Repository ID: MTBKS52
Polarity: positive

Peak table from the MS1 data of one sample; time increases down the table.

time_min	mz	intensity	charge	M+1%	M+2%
8.74	110.020	3.2e1	-	-	-
8.74	159.965	1.5e1	-	-	-
8.77	142.987	9.1e0	-	-	-
8.78	186.962	4.7e1	-	-	-
8.78	113.020	1.3e1	-	-	-
8.79	143.966	1.2e1	-	-	-
8.80	141.962	5.1e1	-	-	-
8.81	158.008	1.7e1	-	-	-
8.81	130.013	9.1e0	-	-	-
8.82	303.893	1.2e1	-	-	-
8.83	143.960	1.5e1	-	-	-
8.83	140.971	9.1e0	-	-	-
8.85	130.968	5.3e1	-	-	-
8.85	115.970	1.9e1	-	-	-
8.85	114.971	1.1e1	-	-	-
8.88	139.988	1.9e1	-	-	-
8.88	112.966	1.4e1	-	-	-
8.89	275.205	1.7e1	-	-	-
8.90	158.001	1.7e1	-	-	-
8.90	258.885	1.4e1	-	-	-
8.90	112.521	1.0e1	-	-	-
8.90	241.889	2.2e1	-	-	-
8.90	171.999	1.3e1	-	-	-
8.91	1461.711	1.2e1	-	-	-
8.92	291.199	1.4e1	-	-	-
8.93	169.979	2.2e1	-	-	-
8.93	111.983	2.1e1	-	-	-
8.94	140.998	1.1e1	-	-	-
8.94	142.990	7.0e0	-	-	-
8.95	113.015	8.1e0	-	-	-
8.96	145.931	1.6e1	-	-	-
8.96	147.071	9.1e0	-	-	-
8.97	128.952	4.8e1	1	6	-
8.97	425.144	2.1e1	-	-	-
8.97	139.990	1.9e1	-	-	-
8.97	243.886	7.1e0	-	-	-
8.99	419.233	3.0e1	-	-	-
9.00	267.129	5.2e1	-	-	-
9.00	790.391	4.4e1	-	-	-
9.00	186.959	4.3e1	-	-	-
9.00	410.170	2.1e1	-	-	-
9.01	488.262	2.4e1	-	-	-
9.01	147.064	1.0e1	-	-	-
9.01	441.307	7.6e0	-	-	-
9.01	487.105	2.7e1	-	-	-
9.01	489.106	1.6e1	-	-	-
9.02	1461.628	9.1e0	-	-	-
9.03	826.262	1.3e1	-	-	-
9.03	102.093	9.1e0	-	-	-
9.03	370.172	9.1e0	-	-	-
9.04	141.967	3.9e1	-	-	-
9.05	389.191	4.2e1	-	-	-
9.05	241.890	1.6e1	-	-	-
9.05	130.008	9.1e0	-	-	-
9.07	115.967	1.5e1	-	-	-
9.07	113.015	8.1e0	-	-	-
9.08	433.251	3.3e1	-	-	-
9.08	112.957	1.5e1	-	-	-
9.08	102.091	1.2e1	-	-	-
9.09	199.993	8.1e0	-	-	-
9.10	486.100	3.8e1	-	-	-
9.12	186.962	4.4e1	-	-	-
9.12	111.982	1.9e1	-	-	-
9.13	141.963	5.1e1	-	-	-
9.14	321.044	1.0e1	-	-	-
9.15	369.174	2.0e1	-	-	-
9.15	154.994	2.0e1	-	-	-
9.15	159.968	1.3e1	-	-	-
9.15	112.516	9.1e0	-	-	-
9.16	169.978	1.5e1	-	-	-
9.16	111.525	1.5e1	-	-	-
9.16	149.952	8.1e0	-	-	-
9.18	171.993	1.5e1	-	-	-
9.18	156.972	1.3e1	-	-	-
9.18	145.933	8.3e0	-	-	-
9.18	140.998	1.2e1	-	-	-
9.19	184.988	1.7e1	-	-	-
9.19	467.221	1.2e1	-	-	-
9.20	115.970	1.8e1	-	-	-
9.20	111.521	1.7e1	-	-	-
9.20	487.106	1.6e1	-	-	-
9.20	258.886	1.1e1	-	-	-
9.20	158.002	1.0e1	-	-	-
9.20	117.958	8.3e0	-	-	-
9.20	153.983	7.1e0	-	-	-
9.21	112.018	5.3e1	-	-	-
9.21	102.093	1.0e1	-	-	-
9.21	795.329	8.1e0	-	-	-
9.22	169.983	2.4e1	-	-	-
9.22	111.986	2.1e1	-	-	-
9.22	139.994	2.0e1	-	-	-
9.23	288.288	1.0e1	-	-	-
9.24	128.957	4.5e1	-	-	-
9.24	100.510	2.3e1	-	-	-
9.25	142.961	7.1e0	-	-	-
9.26	121.067	3.3e1	-	-	-
9.26	139.988	2.3e1	-	-	-
9.26	243.883	7.1e0	-	-	-
9.27	186.960	5.4e1	-	-	-
9.27	147.067	8.1e0	-	-	-
